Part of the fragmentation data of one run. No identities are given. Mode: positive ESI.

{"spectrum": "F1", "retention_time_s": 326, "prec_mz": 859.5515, "data": {"440.0550": 1000, "441.0571": 187, "442.0526": 976, "443.0551": 158, "444.0494": 238, "445.0522": 41, "446.0482": 21}}

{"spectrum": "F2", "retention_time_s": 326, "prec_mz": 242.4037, "data": {"149.0602": 594, "162.9725": 464, "163.9667": 522, "199.1180": 696, "200.1160": 681, "224.9682": 1000, "228.0827": 638, "229.0273": 536, "240.2272": 594}}

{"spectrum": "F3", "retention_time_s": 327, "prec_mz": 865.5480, "data": {"440.0550": 258, "441.0582": 84, "442.0519": 1000, "443.0553": 354, "444.0488": 821, "445.0533": 203, "446.0474": 128, "447.0445": 34}}

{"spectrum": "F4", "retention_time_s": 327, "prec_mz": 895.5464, "data": {"438.5363": 63, "440.0558": 347, "441.0576": 171, "442.0514": 345, "443.0536": 68, "444.0452": 138, "446.0367": 64, "476.0320": 817, "477.0342": 243, "478.0277": 1000, "478.1594": 50, "479.0307": 240, "480.0251": 377, "481.0278": 153}}

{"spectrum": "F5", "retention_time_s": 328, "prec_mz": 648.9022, "data": {"235.1272": 116, "236.0137": 100, "238.0170": 101, "372.0575": 74, "437.0442": 568, "438.0452": 1000, "439.0421": 978, "440.0421": 659, "441.0443": 138, "456.0206": 91, "458.0261": 65, "570.0034": 82, "646.5793": 194, "647.0750": 118}}

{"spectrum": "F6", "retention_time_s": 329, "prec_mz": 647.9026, "data": {"158.9617": 156, "165.0742": 112, "230.0097": 103, "235.1215": 117, "238.0085": 101, "254.0215": 101, "437.0439": 602, "438.0471": 1000, "439.0417": 789, "439.5391": 375, "440.0414": 156, "440.1674": 107, "442.0483": 137, "458.0070": 158}}

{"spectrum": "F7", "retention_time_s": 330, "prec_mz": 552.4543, "data": {"145.0606": 76, "150.1249": 1000, "151.1292": 188, "185.0992": 85, "187.0126": 100, "233.1130": 91, "271.0594": 79, "299.2134": 81, "381.8751": 81, "442.0475": 137, "466.1912": 82, "518.2097": 81, "536.1497": 76, "550.1765": 835}}

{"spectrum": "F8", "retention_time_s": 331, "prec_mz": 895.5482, "data": {"398.8335": 51, "412.1393": 51, "440.0549": 442, "441.0561": 88, "442.0523": 472, "443.0545": 53, "444.0456": 96, "476.0311": 797, "477.0319": 167, "478.0286": 1000, "479.0310": 247, "480.0253": 508, "481.0321": 110, "482.0255": 83}}

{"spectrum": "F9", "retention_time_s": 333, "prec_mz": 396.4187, "data": {"58.9241": 732, "105.0691": 761, "113.0130": 676, "114.0179": 648, "122.0961": 690, "126.1246": 1000, "131.0840": 648, "134.1048": 704, "141.0521": 831, "148.9727": 718, "174.1327": 718, "257.1372": 817, "288.1053": 704, "393.2940": 662}}

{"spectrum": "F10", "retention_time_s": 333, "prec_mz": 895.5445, "data": {"440.0535": 586, "441.0586": 185, "442.0523": 641, "443.0574": 117, "444.0474": 260, "445.0524": 122, "476.0312": 896, "477.0363": 277, "478.0271": 1000, "479.0283": 668, "479.9536": 99, "480.0247": 444, "481.0301": 145, "566.8661": 99}}

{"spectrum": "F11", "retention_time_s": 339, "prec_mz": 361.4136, "data": {"74.9754": 712, "119.0786": 666, "133.0986": 757, "148.9996": 833, "174.9846": 697, "179.0189": 681, "192.0284": 666, "271.0856": 863, "282.9034": 697, "284.2047": 727, "303.0363": 863, "324.0877": 1000, "328.0918": 666, "346.1339": 803}}

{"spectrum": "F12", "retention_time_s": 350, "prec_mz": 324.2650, "data": {"105.0671": 658, "113.0152": 842, "119.0838": 1000, "120.0838": 491, "131.0814": 781, "137.1054": 500, "141.0439": 763, "145.0981": 711, "163.0103": 509, "200.1556": 500, "271.0995": 868, "272.1126": 640, "273.0945": 588, "322.0812": 500}}

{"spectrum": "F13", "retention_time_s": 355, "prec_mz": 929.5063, "data": {"474.0153": 562, "475.0194": 150, "476.0129": 1000, "477.0154": 264, "478.0142": 514, "479.0127": 101, "480.0100": 75, "482.0697": 21, "484.0724": 28, "486.0690": 21}}

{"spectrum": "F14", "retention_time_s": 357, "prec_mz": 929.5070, "data": {"474.0170": 456, "475.0186": 148, "476.0141": 1000, "477.0165": 168, "478.0114": 393, "479.0143": 84, "480.0088": 91}}

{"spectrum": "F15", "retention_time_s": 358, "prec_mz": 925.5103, "data": {"470.0620": 24, "474.0173": 1000, "475.0199": 150, "476.0141": 991, "477.0163": 152, "478.0118": 286, "479.0131": 46, "480.0093": 31}}

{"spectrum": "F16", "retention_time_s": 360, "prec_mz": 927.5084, "data": {"406.0915": 29, "442.0637": 30, "470.0485": 22, "474.0154": 849, "475.0180": 194, "476.0137": 1000, "477.0153": 213, "478.0114": 441, "479.0166": 113, "480.0132": 82, "510.0830": 22, "924.0601": 20}}

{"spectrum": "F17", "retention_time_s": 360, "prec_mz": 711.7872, "data": {"161.0574": 133, "167.1053": 135, "186.0970": 123, "274.1345": 121, "347.2064": 154, "385.1097": 131, "387.2251": 171, "418.0923": 123, "598.3464": 1000, "599.3463": 219, "600.3555": 192, "709.4713": 178, "710.1864": 135, "710.2488": 145}}

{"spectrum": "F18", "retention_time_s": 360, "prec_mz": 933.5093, "data": {"406.1022": 98, "408.0861": 72, "442.0656": 77, "446.0912": 93, "474.0149": 383, "475.0212": 107, "476.0133": 1000, "477.0190": 349, "478.0106": 704, "479.0170": 251, "480.0326": 597, "481.0223": 128, "482.0368": 250, "484.0355": 110}}

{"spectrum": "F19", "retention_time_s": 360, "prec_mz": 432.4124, "data": {"126.1248": 488, "150.1241": 357, "170.0789": 194, "181.1040": 201, "267.1202": 191, "277.0548": 198, "341.0244": 230, "352.1179": 470, "353.1169": 212, "371.1772": 205, "378.6861": 205, "386.1999": 187, "396.1100": 286, "430.1648": 1000}}

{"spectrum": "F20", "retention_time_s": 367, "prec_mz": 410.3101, "data": {"131.0824": 250, "157.0398": 337, "159.0371": 375, "184.0498": 312, "269.0854": 268, "271.0784": 211, "305.0641": 398, "333.0577": 371, "335.0534": 335, "378.0759": 1000, "380.0750": 268, "381.0777": 213, "382.0763": 215, "408.0307": 239}}

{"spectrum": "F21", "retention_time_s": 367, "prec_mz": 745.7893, "data": {"243.1319": 106, "246.0758": 116, "274.1420": 106, "286.1097": 134, "314.8815": 108, "320.2561": 266, "442.0842": 110, "535.2719": 199, "632.3311": 1000, "633.3330": 276, "735.2141": 116, "742.1823": 118, "743.1815": 116, "743.4564": 130}}

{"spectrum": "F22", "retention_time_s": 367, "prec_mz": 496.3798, "data": {"105.0693": 194, "107.0719": 128, "121.0883": 125, "150.1254": 1000, "151.1294": 211, "172.1073": 131, "192.1392": 137, "194.1497": 167, "460.1543": 131, "493.2080": 115, "494.0908": 238, "494.1537": 417, "494.1924": 962, "494.5699": 126}}

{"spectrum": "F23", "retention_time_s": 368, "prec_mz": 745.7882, "data": {"193.0887": 127, "321.2580": 175, "369.2112": 150, "394.0959": 145, "535.2807": 277, "632.3314": 1000, "633.3318": 553, "645.3647": 145, "743.1096": 177, "743.2142": 218, "743.4514": 277, "744.1400": 147, "744.2109": 177, "744.2553": 360}}

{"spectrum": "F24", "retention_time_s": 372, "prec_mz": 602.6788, "data": {"105.0691": 294, "224.1603": 355, "228.1528": 305, "242.0967": 339, "248.1238": 1000, "334.0726": 283, "362.1927": 772, "363.1968": 672, "441.0221": 378, "477.1095": 289, "554.1234": 416, "593.3960": 378, "600.1746": 355, "601.1631": 311}}

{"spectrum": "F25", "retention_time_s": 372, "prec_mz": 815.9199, "data": {"57.0304": 485, "287.1741": 475, "288.9246": 554, "291.2244": 485, "308.1632": 495, "361.2318": 554, "362.0567": 1000, "367.2317": 485, "408.1505": 485, "419.1618": 505, "465.9901": 535, "466.0266": 594, "468.0427": 742, "627.2715": 535}}

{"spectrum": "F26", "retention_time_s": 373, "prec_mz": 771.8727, "data": {"99.0416": 585, "135.0676": 671, "139.0354": 646, "169.0997": 646, "257.1281": 1000, "309.2612": 671, "320.2457": 951, "337.2152": 658, "443.1645": 634, "473.6761": 622, "522.1229": 634, "542.1110": 634, "685.2338": 597, "770.3037": 671}}

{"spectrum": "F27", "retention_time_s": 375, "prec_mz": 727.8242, "data": {"124.1115": 651, "141.0239": 663, "159.0798": 687, "200.9587": 638, "263.1391": 1000, "287.1411": 819, "402.0993": 602, "575.3211": 771, "651.4115": 855, "670.3974": 711, "688.1952": 638, "709.2192": 638, "725.2242": 891, "726.2491": 855}}

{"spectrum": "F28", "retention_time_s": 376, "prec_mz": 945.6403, "data": {"410.1204": 105, "412.1205": 67, "444.3798": 64, "446.0991": 258, "447.1207": 86, "448.0960": 227, "450.0937": 104, "482.0785": 569, "483.0815": 100, "484.0759": 1000, "485.0773": 221, "486.0704": 591, "487.0679": 136, "488.0731": 136}}

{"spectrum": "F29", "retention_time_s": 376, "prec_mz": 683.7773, "data": {"189.1250": 703, "204.1359": 662, "245.1653": 865, "287.1405": 743, "312.1089": 689, "313.1679": 703, "357.1931": 797, "375.0554": 716, "395.0642": 797, "462.1070": 716, "574.8964": 716, "660.8644": 703, "667.5411": 797, "681.1786": 1000}}

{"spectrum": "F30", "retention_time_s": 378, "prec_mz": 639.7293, "data": {"105.0692": 689, "121.0583": 865, "187.1491": 729, "227.2004": 784, "320.2499": 729, "357.0917": 1000, "369.1715": 770, "450.1914": 716, "452.8466": 716, "473.2604": 770, "540.2732": 743, "591.6769": 810, "636.2408": 851, "637.2130": 810}}

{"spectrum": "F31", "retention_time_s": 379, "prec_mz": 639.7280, "data": {"101.0017": 855, "109.0996": 903, "140.1031": 855, "154.0696": 968, "181.1014": 871, "181.1201": 790, "185.1293": 822, "187.1109": 919, "211.0447": 806, "215.1051": 903, "320.2552": 839, "404.0047": 806, "553.2888": 1000, "637.1072": 822}}

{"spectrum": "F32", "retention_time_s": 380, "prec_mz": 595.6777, "data": {"140.0708": 654, "158.9633": 782, "176.1407": 616, "184.1046": 641, "198.1086": 654, "233.0802": 744, "250.1743": 975, "274.1809": 679, "357.2044": 616, "442.1384": 756, "484.0777": 705, "592.1250": 884, "593.0939": 718, "594.1414": 1000}}

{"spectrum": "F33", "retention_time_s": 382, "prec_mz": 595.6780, "data": {"110.9559": 866, "124.0206": 787, "189.0292": 720, "223.1010": 720, "246.0601": 720, "250.1755": 1000, "300.1301": 760, "308.1702": 706, "334.1599": 693, "373.1003": 853, "434.1543": 733, "495.2789": 800, "505.7353": 840, "592.1645": 720}}

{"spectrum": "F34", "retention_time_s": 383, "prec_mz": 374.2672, "data": {"120.0848": 89, "126.0096": 78, "181.0961": 88, "275.0747": 78, "320.0540": 101, "336.0871": 109, "338.1038": 1000, "338.1465": 85, "339.1052": 162, "340.1015": 514, "341.1110": 101, "344.6584": 86, "372.0466": 132, "372.1167": 95}}

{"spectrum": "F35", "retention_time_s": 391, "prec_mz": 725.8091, "data": {"169.1023": 125, "203.1422": 122, "271.0831": 118, "274.1373": 120, "276.1550": 120, "278.1425": 163, "361.2029": 135, "474.2783": 131, "531.1685": 137, "598.3466": 1000, "599.3469": 439, "612.3556": 232, "667.2125": 146, "723.1813": 114}}

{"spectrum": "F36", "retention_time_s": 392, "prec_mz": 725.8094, "data": {"156.0964": 111, "234.1076": 111, "273.1440": 102, "298.9145": 93, "362.2217": 138, "387.2301": 103, "501.2954": 225, "598.3428": 1000, "599.3486": 349, "600.3464": 144, "612.3599": 136, "613.3645": 159, "723.1595": 111, "724.2535": 96}}

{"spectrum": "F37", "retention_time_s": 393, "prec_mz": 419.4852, "data": {"120.0809": 662, "127.0286": 466, "139.0291": 1000, "155.0689": 372, "177.0038": 432, "231.0463": 385, "247.0086": 399, "293.1370": 466, "349.9384": 399, "382.0952": 500, "384.0991": 629, "390.0707": 392, "417.0388": 696, "417.3036": 466}}

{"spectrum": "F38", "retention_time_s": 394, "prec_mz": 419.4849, "data": {"105.0303": 205, "120.0786": 324, "128.0321": 227, "141.0434": 212, "157.0374": 385, "175.0046": 345, "178.1561": 1000, "199.1039": 219, "204.1243": 223, "293.1278": 295, "294.1141": 209, "318.7271": 270, "387.0067": 270, "417.3117": 237}}

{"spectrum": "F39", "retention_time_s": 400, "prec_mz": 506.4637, "data": {"134.9705": 207, "139.0344": 195, "164.1437": 614, "165.1448": 276, "171.1109": 255, "173.0607": 162, "200.1414": 1000, "201.1434": 608, "202.1564": 359, "204.1732": 551, "376.0598": 165, "468.0453": 198, "472.2179": 162, "504.1608": 590}}

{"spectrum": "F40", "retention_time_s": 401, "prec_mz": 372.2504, "data": {"118.0666": 620, "153.0435": 671, "159.0686": 557, "161.0573": 595, "178.9931": 620, "185.0858": 607, "240.1839": 607, "250.9404": 595, "275.0974": 658, "291.1155": 721, "311.0671": 607, "338.1067": 911, "355.3448": 734, "370.0925": 1000}}

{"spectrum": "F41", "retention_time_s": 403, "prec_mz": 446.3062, "data": {"125.9759": 201, "133.1020": 167, "140.1037": 229, "145.0980": 223, "178.1598": 241, "224.9145": 167, "246.9471": 164, "261.1603": 170, "332.0569": 201, "333.0420": 167, "369.0149": 316, "370.1007": 251, "414.0261": 282, "444.0871": 1000}}

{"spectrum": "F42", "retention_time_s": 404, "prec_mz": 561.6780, "data": {"139.0300": 103, "150.1211": 110, "160.1081": 135, "220.1676": 95, "221.1661": 82, "244.0611": 97, "248.1962": 107, "300.1268": 134, "467.1414": 88, "524.1060": 113, "524.1483": 84, "558.1265": 151, "559.1338": 100, "560.1236": 1000}}

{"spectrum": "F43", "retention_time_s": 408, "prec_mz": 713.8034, "data": {"216.1041": 98, "234.1086": 120, "270.3156": 79, "276.1530": 79, "277.1660": 85, "490.2874": 102, "600.3585": 1000, "601.3664": 309, "602.3646": 102, "710.1384": 80, "710.2216": 85, "711.1964": 110, "711.2585": 92, "712.1562": 84}}

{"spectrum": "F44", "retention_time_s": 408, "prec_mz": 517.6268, "data": {"133.0882": 65, "134.9749": 94, "136.1076": 88, "139.0284": 79, "148.1110": 95, "149.1156": 69, "161.0977": 64, "175.1134": 65, "176.1424": 274, "178.1573": 1000, "179.1593": 69, "482.0613": 69, "514.1402": 90, "514.1561": 67}}

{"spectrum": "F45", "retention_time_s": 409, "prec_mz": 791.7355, "data": {"137.0749": 97, "220.9335": 86, "263.1123": 94, "385.1131": 104, "442.0758": 91, "490.2693": 110, "581.1893": 118, "676.2564": 307, "677.2534": 133, "678.2604": 604, "679.2532": 149, "789.1688": 107, "789.2730": 163, "789.3403": 1000}}

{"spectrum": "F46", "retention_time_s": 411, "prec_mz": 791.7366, "data": {"234.1055": 127, "347.1883": 40, "354.0462": 42, "408.0376": 30, "410.0332": 42, "412.0786": 30, "582.2009": 32, "676.2536": 289, "677.2557": 193, "678.2518": 477, "679.0842": 32, "679.2540": 208, "789.3401": 1000, "789.4238": 31}}

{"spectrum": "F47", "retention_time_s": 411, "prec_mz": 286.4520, "data": {"107.0484": 703, "139.0504": 828, "141.0448": 781, "143.0630": 687, "145.1170": 734, "155.0018": 750, "156.1310": 641, "183.1122": 860, "203.1445": 656, "229.0752": 734, "238.9426": 922, "241.0634": 1000, "247.1565": 672, "284.2944": 781}}

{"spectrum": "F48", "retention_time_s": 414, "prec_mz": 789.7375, "data": {"234.1081": 154, "352.0495": 173, "354.0455": 167, "402.1116": 168, "404.1077": 163, "406.0027": 74, "406.1062": 211, "408.0407": 184, "410.0371": 93, "676.2584": 960, "677.2590": 480, "678.2571": 1000, "679.2595": 368, "680.2629": 122}}

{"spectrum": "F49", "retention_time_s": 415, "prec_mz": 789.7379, "data": {"234.1075": 167, "352.0467": 113, "402.1082": 119, "404.1076": 130, "412.0699": 208, "414.0694": 106, "490.2572": 99, "491.2532": 115, "579.1965": 123, "676.2546": 923, "677.2610": 399, "678.2527": 1000, "679.2595": 394, "769.4069": 102}}

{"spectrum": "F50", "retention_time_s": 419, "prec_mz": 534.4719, "data": {"126.1256": 169, "150.1250": 288, "151.1289": 67, "157.0743": 67, "162.1265": 57, "268.1824": 161, "270.1789": 156, "271.1778": 57, "304.1540": 137, "306.1555": 179, "308.1517": 64, "496.2281": 61, "531.2117": 266, "532.2079": 1000}}

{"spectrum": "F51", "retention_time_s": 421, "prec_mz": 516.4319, "data": {"126.1261": 232, "139.0250": 112, "149.1196": 208, "176.1413": 315, "177.1432": 128, "178.1575": 1000, "179.1602": 111, "204.1688": 107, "244.0679": 162, "406.0112": 108, "441.9758": 155, "480.1343": 98, "482.2121": 117, "514.1627": 169}}

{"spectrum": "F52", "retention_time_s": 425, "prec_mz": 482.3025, "data": {"178.1560": 146, "366.1006": 164, "372.0629": 174, "401.7758": 79, "410.1184": 109, "444.0868": 613, "445.0908": 139, "446.0824": 1000, "447.0816": 235, "448.0787": 293, "450.1966": 96, "480.0704": 113, "480.1149": 91, "480.1872": 81}}

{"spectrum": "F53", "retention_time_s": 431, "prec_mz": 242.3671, "data": {"111.1174": 398, "123.1116": 469, "142.0156": 439, "162.9714": 847, "180.9809": 357, "183.0883": 500, "186.1840": 1000, "190.0537": 378, "201.1843": 388, "212.0750": 490, "214.1198": 378, "217.0325": 469, "219.0215": 408, "235.7947": 500}}

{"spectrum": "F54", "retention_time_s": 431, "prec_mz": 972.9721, "data": {"217.0471": 400, "370.0473": 420, "377.1749": 653, "565.2002": 687, "583.2151": 493, "622.2709": 440, "657.3497": 400, "703.3322": 1000, "705.3373": 393, "707.3420": 453, "707.3862": 440, "735.3601": 420, "753.3768": 960, "755.3802": 413}}

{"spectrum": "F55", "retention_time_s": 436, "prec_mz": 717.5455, "data": {"241.1285": 196, "284.0921": 233, "406.0866": 196, "407.0909": 352, "642.1889": 236, "679.1875": 269, "680.2156": 375, "681.2079": 365, "682.2175": 329, "683.1974": 276, "714.1667": 209, "714.2491": 269, "714.3386": 199, "715.1859": 1000}}

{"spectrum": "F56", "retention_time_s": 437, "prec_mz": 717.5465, "data": {"110.0586": 264, "141.0481": 169, "153.0660": 181, "158.9859": 163, "207.1018": 169, "284.0950": 596, "308.9041": 172, "317.1381": 209, "679.2084": 324, "681.2131": 504, "683.2117": 206, "714.1605": 206, "715.1848": 1000, "715.4689": 281}}

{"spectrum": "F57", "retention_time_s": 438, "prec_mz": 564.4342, "data": {"97.0614": 186, "126.1256": 377, "176.1392": 218, "302.1379": 289, "304.1351": 307, "305.1404": 228, "482.1852": 226, "486.1126": 182, "488.1021": 224, "493.2112": 163, "526.1747": 192, "527.1884": 180, "528.1689": 268, "562.1512": 1000}}

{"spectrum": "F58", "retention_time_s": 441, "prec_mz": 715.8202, "data": {"284.0977": 160, "373.1335": 134, "602.3773": 1000, "603.3806": 456, "604.3790": 127, "677.1829": 175, "679.2007": 205, "681.2113": 216, "682.2313": 145, "712.2333": 164, "713.1571": 458, "713.2722": 188, "713.3167": 173, "714.1611": 225}}

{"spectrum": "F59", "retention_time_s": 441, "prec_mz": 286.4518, "data": {"93.0672": 353, "135.8409": 371, "146.9760": 388, "147.0773": 423, "172.1195": 397, "176.0390": 328, "182.0129": 319, "195.1178": 362, "211.1343": 397, "221.1439": 440, "252.8165": 431, "253.1424": 379, "284.0703": 345, "284.3285": 1000}}

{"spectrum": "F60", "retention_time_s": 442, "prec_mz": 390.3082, "data": {"131.0282": 130, "131.0874": 138, "139.0249": 297, "163.0331": 155, "176.9986": 210, "192.0318": 169, "235.1047": 135, "320.0722": 319, "320.1535": 398, "322.0693": 502, "356.1291": 1000, "357.1310": 210, "358.1274": 324, "388.1192": 157}}

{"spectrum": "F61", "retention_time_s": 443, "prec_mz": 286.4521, "data": {"111.0335": 589, "140.1014": 495, "149.1356": 600, "151.9357": 442, "159.0060": 432, "162.1071": 495, "202.8954": 474, "209.0750": 547, "222.0769": 526, "226.1637": 642, "229.1087": 505, "284.0837": 463, "284.2969": 810, "284.3264": 1000}}

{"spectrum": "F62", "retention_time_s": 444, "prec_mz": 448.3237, "data": {"97.0653": 80, "126.0526": 127, "165.0768": 81, "267.0940": 82, "276.1577": 91, "390.0977": 88, "410.1265": 562, "411.1272": 124, "412.1196": 284, "413.1277": 91, "414.1135": 100, "428.0972": 81, "445.1345": 175, "446.1003": 1000}}

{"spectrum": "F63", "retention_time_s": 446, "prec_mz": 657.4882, "data": {"133.0997": 319, "313.1087": 243, "315.1246": 334, "315.1305": 563, "317.1288": 262, "368.7431": 228, "585.2215": 331, "619.1934": 521, "621.2015": 289, "623.2017": 403, "625.2350": 315, "654.1172": 467, "654.1620": 346, "655.1427": 1000}}

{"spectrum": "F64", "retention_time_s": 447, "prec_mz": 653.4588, "data": {"311.1086": 368, "313.1176": 182, "315.1410": 194, "345.0665": 253, "347.0607": 205, "349.0683": 284, "349.0938": 376, "538.7015": 174, "583.2155": 269, "584.9489": 199, "617.1680": 297, "621.1772": 177, "622.1868": 215, "651.1361": 1000}}

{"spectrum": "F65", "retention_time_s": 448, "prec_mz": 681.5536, "data": {"156.0542": 224, "189.0237": 216, "224.9236": 220, "229.0378": 216, "249.1472": 224, "315.1427": 336, "318.1487": 216, "342.1767": 243, "384.2630": 212, "643.2449": 340, "645.2300": 247, "647.2391": 440, "679.1988": 1000, "679.2831": 243}}

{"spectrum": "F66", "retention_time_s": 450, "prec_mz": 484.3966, "data": {"99.0019": 583, "124.9418": 553, "129.0663": 534, "141.0709": 553, "167.0846": 825, "172.1132": 660, "198.1308": 573, "281.0631": 544, "362.0980": 534, "379.1778": 592, "444.1402": 544, "447.4380": 553, "482.0696": 1000, "482.1213": 971}}

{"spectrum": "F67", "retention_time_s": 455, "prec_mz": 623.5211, "data": {"105.0692": 151, "129.0688": 121, "134.0955": 151, "185.1075": 117, "279.1565": 114, "315.1353": 275, "317.1360": 193, "353.1105": 121, "586.2381": 125, "587.2347": 304, "588.2345": 148, "589.2446": 202, "591.2334": 145, "621.2016": 1000}}

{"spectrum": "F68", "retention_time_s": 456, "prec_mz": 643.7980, "data": {"117.0698": 367, "164.1145": 380, "224.0112": 337, "224.1614": 482, "244.1348": 362, "269.0455": 343, "273.9930": 343, "405.0709": 380, "480.8039": 392, "606.1429": 416, "628.2909": 434, "641.1384": 807, "642.1611": 638, "642.2820": 1000}}

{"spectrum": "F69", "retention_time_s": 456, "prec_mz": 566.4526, "data": {"126.1248": 353, "262.2225": 181, "268.1791": 367, "304.1525": 551, "306.1536": 464, "446.1048": 236, "474.3510": 166, "486.0873": 236, "492.2498": 175, "528.1898": 262, "529.1967": 236, "530.1982": 265, "532.1941": 347, "564.1710": 1000}}

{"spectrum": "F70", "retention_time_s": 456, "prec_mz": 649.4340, "data": {"105.0694": 532, "134.9725": 367, "167.0821": 450, "267.1136": 367, "312.1127": 399, "325.0666": 321, "345.0675": 656, "347.0531": 422, "615.1550": 491, "618.1683": 472, "646.1860": 317, "647.0983": 1000, "647.1768": 459, "647.4287": 422}}

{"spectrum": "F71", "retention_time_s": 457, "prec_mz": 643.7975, "data": {"209.1038": 638, "330.2577": 616, "345.0700": 770, "398.2859": 604, "419.1982": 604, "556.2576": 660, "559.2039": 802, "609.1978": 660, "611.1520": 704, "641.1226": 923, "641.1661": 868, "641.2803": 923, "642.1248": 770, "642.2051": 1000}}

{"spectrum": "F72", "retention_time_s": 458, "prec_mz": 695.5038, "data": {"103.0112": 259, "252.1427": 229, "317.1427": 299, "351.1144": 588, "390.0888": 229, "623.1997": 378, "659.1845": 338, "661.1782": 332, "662.1716": 399, "663.1812": 274, "692.0878": 412, "693.1414": 1000, "693.1537": 954, "693.2749": 274}}

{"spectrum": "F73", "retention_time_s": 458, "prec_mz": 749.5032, "data": {"134.9740": 159, "140.0944": 171, "351.1058": 220, "382.1009": 164, "405.0928": 222, "414.0343": 171, "417.1803": 152, "447.0893": 154, "636.3667": 187, "713.1627": 301, "715.1639": 206, "746.0931": 229, "747.1089": 1000, "747.2120": 231}}

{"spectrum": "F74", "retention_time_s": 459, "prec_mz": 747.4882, "data": {"134.9773": 365, "156.0527": 360, "407.1423": 325, "409.1079": 497, "410.2235": 325, "711.1412": 437, "712.1714": 335, "713.1483": 563, "713.1674": 325, "715.1685": 386, "744.2014": 426, "745.1086": 1000, "745.1927": 568, "745.2645": 467}}

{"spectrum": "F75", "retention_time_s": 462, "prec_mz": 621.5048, "data": {"45.9459": 158, "125.0775": 175, "200.0485": 172, "281.1834": 197, "312.1086": 175, "313.1013": 194, "315.1339": 303, "317.1511": 189, "452.1900": 186, "587.2126": 202, "589.2579": 197, "612.7006": 161, "618.4766": 167, "619.1777": 1000}}

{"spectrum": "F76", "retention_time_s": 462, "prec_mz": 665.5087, "data": {"97.0731": 113, "262.2258": 89, "315.1335": 113, "316.1340": 164, "317.1367": 250, "318.1322": 134, "319.1335": 98, "589.2225": 103, "624.2117": 107, "625.2076": 82, "626.1966": 83, "627.2020": 171, "662.1848": 756, "663.1775": 1000}}

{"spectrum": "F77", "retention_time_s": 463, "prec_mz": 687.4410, "data": {"103.0537": 274, "317.1333": 225, "322.0507": 245, "336.1013": 329, "347.0817": 239, "349.0730": 239, "351.0933": 280, "379.0281": 308, "381.0276": 257, "383.0580": 233, "619.1667": 280, "651.1198": 392, "652.1214": 233, "685.0964": 1000}}

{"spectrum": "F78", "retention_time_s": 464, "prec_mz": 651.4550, "data": {"165.0667": 405, "203.0604": 401, "311.1042": 401, "312.1101": 394, "313.0990": 436, "315.1382": 398, "317.1428": 341, "345.0677": 1000, "347.0692": 572, "348.0676": 330, "615.1738": 500, "617.1700": 773, "649.1223": 761, "649.2006": 363}}

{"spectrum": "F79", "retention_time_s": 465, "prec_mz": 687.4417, "data": {"105.0656": 313, "286.0959": 323, "311.1068": 388, "313.0960": 326, "315.1353": 412, "347.0663": 636, "349.0963": 340, "649.1150": 442, "651.1215": 361, "653.1200": 466, "655.1462": 381, "684.2405": 347, "685.0898": 1000, "685.2005": 534}}

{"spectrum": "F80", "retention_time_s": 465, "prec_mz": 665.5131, "data": {"122.0958": 102, "198.1421": 103, "252.1586": 140, "317.1321": 110, "357.1127": 108, "588.2400": 110, "591.2202": 108, "625.2023": 124, "626.1970": 122, "627.2042": 249, "628.2360": 151, "629.2264": 105, "662.1823": 470, "663.1806": 1000}}

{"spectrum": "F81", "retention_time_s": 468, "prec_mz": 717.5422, "data": {"125.0109": 168, "213.0439": 204, "216.0692": 184, "284.0918": 181, "286.0910": 184, "408.0863": 227, "455.1546": 204, "679.1989": 288, "681.2150": 201, "685.0942": 194, "713.1630": 191, "714.1723": 377, "715.1779": 1000, "715.4636": 258}}

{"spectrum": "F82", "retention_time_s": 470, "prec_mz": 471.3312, "data": {"103.0523": 186, "105.0682": 203, "109.0739": 182, "139.0301": 225, "175.0047": 183, "245.0575": 1000, "246.0590": 203, "247.0552": 701, "442.0846": 415, "443.0876": 144, "444.0830": 635, "445.0857": 190, "446.0814": 303, "469.0995": 226}}

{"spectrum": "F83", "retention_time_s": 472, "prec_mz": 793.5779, "data": {"161.0728": 188, "193.0998": 194, "755.2050": 346, "756.1947": 215, "757.2138": 256, "758.2064": 196, "759.2119": 248, "760.2288": 188, "761.2001": 224, "787.7307": 202, "789.1457": 316, "790.1526": 929, "791.1682": 1000, "793.5745": 501}}

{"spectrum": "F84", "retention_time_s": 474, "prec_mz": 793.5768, "data": {"164.1199": 132, "382.1017": 134, "391.1313": 127, "394.1474": 142, "450.1557": 131, "454.0006": 151, "489.1523": 153, "755.2106": 196, "757.2186": 246, "758.2127": 140, "761.2153": 127, "790.1606": 422, "791.1653": 1000, "791.2607": 295}}

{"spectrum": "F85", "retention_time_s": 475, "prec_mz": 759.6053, "data": {"139.0827": 126, "192.0916": 130, "338.0922": 129, "418.1234": 119, "457.0886": 109, "721.2377": 129, "722.2462": 107, "723.2485": 123, "724.2552": 112, "725.2529": 123, "726.0864": 116, "756.2062": 246, "757.0284": 106, "757.2208": 1000}}

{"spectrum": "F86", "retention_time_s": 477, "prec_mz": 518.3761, "data": {"103.0521": 345, "126.1232": 532, "139.0277": 540, "175.0105": 287, "242.0428": 303, "248.2368": 349, "380.1195": 257, "382.1069": 345, "448.1176": 264, "484.0923": 1000, "486.0911": 785, "516.0544": 257, "516.1381": 306, "516.1701": 433}}

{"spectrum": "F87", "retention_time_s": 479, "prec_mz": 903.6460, "data": {"163.0305": 87, "192.1138": 85, "203.1023": 90, "221.0876": 87, "288.9184": 137, "292.1759": 98, "383.2689": 90, "628.8571": 107, "863.2386": 85, "865.2285": 99, "867.2198": 303, "869.2155": 88, "900.2169": 178, "901.1914": 1000}}

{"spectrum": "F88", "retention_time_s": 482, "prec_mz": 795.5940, "data": {"407.1470": 40, "451.1553": 38, "487.1407": 39, "719.2228": 36, "723.2312": 56, "756.2419": 35, "757.2197": 192, "758.2195": 62, "759.2181": 189, "760.2180": 64, "761.2122": 37, "791.1964": 95, "792.2080": 212, "793.1985": 1000}}

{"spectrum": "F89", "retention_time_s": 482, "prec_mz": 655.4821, "data": {"311.1075": 365, "315.1370": 365, "316.1439": 245, "321.2267": 226, "349.0762": 290, "350.0974": 207, "351.1080": 313, "617.1833": 332, "621.1960": 555, "623.2020": 319, "652.2250": 210, "653.1470": 1000, "653.2141": 384, "653.2865": 216}}

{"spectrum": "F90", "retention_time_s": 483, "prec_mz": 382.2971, "data": {"120.0783": 643, "120.0949": 255, "121.0896": 269, "141.0256": 384, "156.0568": 1000, "157.0603": 625, "158.0537": 514, "171.0607": 755, "187.1494": 241, "200.9308": 241, "342.0927": 287, "343.1977": 343, "363.3039": 347, "380.0926": 565}}

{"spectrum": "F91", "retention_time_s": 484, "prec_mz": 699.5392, "data": {"97.0733": 182, "397.0959": 277, "399.1089": 224, "659.1635": 186, "660.1672": 271, "661.1642": 365, "663.1754": 249, "663.2206": 295, "665.2109": 198, "696.1476": 269, "696.2076": 212, "696.2174": 176, "697.1437": 1000, "697.1868": 812}}

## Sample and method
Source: Cyanobacteria
Acquired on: maXis
Preparation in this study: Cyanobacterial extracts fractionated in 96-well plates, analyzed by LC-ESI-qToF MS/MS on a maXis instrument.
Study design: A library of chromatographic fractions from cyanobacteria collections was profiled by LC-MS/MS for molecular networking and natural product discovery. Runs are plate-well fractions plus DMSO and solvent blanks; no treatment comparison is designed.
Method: LC-ESI-qToF MS/MS, maXis
Study: Cyanobacteria
